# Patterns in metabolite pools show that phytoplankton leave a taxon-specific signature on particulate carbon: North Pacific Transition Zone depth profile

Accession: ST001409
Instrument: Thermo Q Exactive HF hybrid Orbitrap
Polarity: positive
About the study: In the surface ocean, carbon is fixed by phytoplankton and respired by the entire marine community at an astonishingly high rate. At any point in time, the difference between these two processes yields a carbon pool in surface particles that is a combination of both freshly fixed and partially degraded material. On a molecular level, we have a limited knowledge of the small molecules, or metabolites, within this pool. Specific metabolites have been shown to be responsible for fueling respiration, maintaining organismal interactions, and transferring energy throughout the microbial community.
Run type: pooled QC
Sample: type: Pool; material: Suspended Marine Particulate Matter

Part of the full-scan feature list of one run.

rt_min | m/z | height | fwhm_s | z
16.85 | 223.116 | 3.3e4 | 8 | -
16.85 | 108.081 | 3.1e4 | 57 | -
16.85 | 133.105 | 3.1e4 | 20 | -
16.87 | 168.596 | 2.3e5 | 21 | -
16.87 | 339.920 | 3.1e4 | 8 | -
16.91 | 169.097 | 6.4e4 | 21 | -
16.91 | 126.077 | 3.6e4 | 68 | -
16.96 | 119.069 | 3.7e4 | 63 | -
16.96 | 211.097 | 3.4e4 | 43 | -
17.02 | 164.611 | 3.0e4 | 15 | -
17.03 | 341.994 | 5.4e4 | 74 | -
17.03 | 120.102 | 3.6e4 | 136 | -
17.03 | 202.040 | 3.1e4 | 25 | -
17.05 | 227.479 | 3.4e4 | 82 | -
17.05 | 123.007 | 3.1e4 | 61 | -
17.06 | 95.049 | 3.8e4 | 26 | -
17.09 | 190.108 | 3.7e4 | 135 | -
17.09 | 222.149 | 3.1e4 | 19 | -
17.09 | 139.050 | 3.0e4 | 66 | -
17.11 | 444.867 | 7.6e4 | 39 | -
17.12 | 161.063 | 4.4e4 | 19 | -
17.12 | 124.004 | 3.4e4 | 55 | -
17.14 | 115.060 | 4.2e4 | 27 | -
17.15 | 187.999 | 3.3e4 | 83 | -
17.17 | 236.916 | 7.8e4 | 178 | -
17.17 | 109.101 | 4.2e4 | 55 | -
17.17 | 234.077 | 3.2e4 | 18 | -
17.18 | 120.091 | 4.1e4 | 159 | -
17.18 | 108.081 | 3.3e4 | 99 | -
17.20 | 234.918 | 9.7e4 | 181 | -
17.20 | 356.938 | 3.7e4 | 24 | -
17.20 | 95.049 | 3.1e4 | 14 | -
17.22 | 181.082 | 4.2e4 | 54 | -
17.22 | 202.040 | 3.0e4 | 15 | -
17.25 | 414.980 | 3.4e4 | 23 | -
17.26 | 141.001 | 4.5e4 | 145 | -
17.26 | 456.884 | 4.1e4 | 36 | -
17.26 | 394.007 | 3.3e4 | 19 | -
17.28 | 130.086 | 2.2e5 | 24 | -
17.28 | 183.160 | 3.3e4 | 57 | -
17.29 | 192.888 | 5.8e4 | 56 | -
17.29 | 195.088 | 3.3e4 | 97 | -
17.29 | 187.127 | 3.1e4 | 59 | -
17.31 | 194.887 | 5.8e4 | 46 | -
17.31 | 251.135 | 3.6e4 | 14 | -
17.32 | 126.078 | 3.9e4 | 87 | -
17.34 | 442.869 | 8.8e4 | 36 | -
17.34 | 365.207 | 3.8e4 | 57 | -
17.34 | 578.907 | 3.2e4 | 59 | -
17.35 | 101.108 | 4.7e4 | 75 | -
17.38 | 142.048 | 3.6e4 | 91 | -
17.38 | 339.920 | 3.1e4 | 28 | -
17.40 | 99.044 | 4.3e4 | 21 | -
17.40 | 322.847 | 4.1e4 | 58 | -
17.40 | 140.025 | 3.5e4 | 81 | -
17.41 | 179.074 | 9.2e4 | 18 | -
17.41 | 277.111 | 7.3e4 | 18 | -
17.43 | 170.570 | 1.2e5 | 16 | -
17.46 | 171.066 | 8.8e4 | 16 | -
17.47 | 105.954 | 1.1e5 | 151 | -
17.47 | 128.118 | 3.5e4 | 37 | -
17.49 | 126.103 | 1.7e5 | 5 | -
17.49 | 130.098 | 1.0e5 | 4 | -
17.49 | 103.087 | 9.7e4 | 35 | -
17.49 | 142.098 | 5.8e4 | 4 | -
17.49 | 73.077 | 5.4e4 | 5 | -
17.49 | 156.991 | 5.1e4 | 5 | -
17.49 | 114.103 | 5.0e4 | 3 | -
17.49 | 115.087 | 5.0e4 | 7 | -
17.49 | 154.098 | 3.9e4 | 307 | -
17.49 | 127.062 | 3.7e4 | 26 | -
17.49 | 100.051 | 3.4e4 | 11 | -
17.49 | 420.901 | 3.1e4 | 15 | -
17.49 | 169.097 | 3.0e4 | 5 | -
17.55 | 475.962 | 3.7e4 | 66 | -
17.60 | 217.107 | 4.0e4 | 50 | -
17.60 | 180.054 | 3.8e4 | 55 | -
17.61 | 165.064 | 1.5e5 | 120 | -
17.61 | 211.097 | 3.1e4 | 40 | -
17.63 | 474.965 | 3.9e4 | 93 | -
17.64 | 183.035 | 4.2e4 | 6 | -
17.69 | 115.060 | 4.5e4 | 31 | -
17.70 | 168.113 | 3.2e4 | 206 | -
17.76 | 296.046 | 1.7e5 | 339 | -
17.76 | 517.178 | 6.5e4 | 14 | -
17.76 | 140.015 | 3.4e4 | 72 | -
17.76 | 155.082 | 3.3e4 | 12 | -
17.76 | 190.050 | 3.2e4 | 128 | -
17.78 | 106.038 | 3.7e4 | 33 | -
17.80 | 183.036 | 3.3e4 | 7 | -
17.81 | 154.044 | 3.4e4 | 58 | -
17.81 | 384.221 | 3.1e4 | 17 | -
17.84 | 401.247 | 3.0e4 | 60 | -
17.86 | 95.049 | 4.4e4 | 36 | -
17.86 | 219.109 | 3.4e4 | 21 | -
17.90 | 238.115 | 1.1e5 | 20 | -
17.92 | 176.116 | 5.0e4 | 18 | -
17.93 | 158.093 | 5.1e4 | 31 | -
17.93 | 153.091 | 3.2e4 | 38 | -
17.95 | 138.027 | 1.7e5 | 150 | -
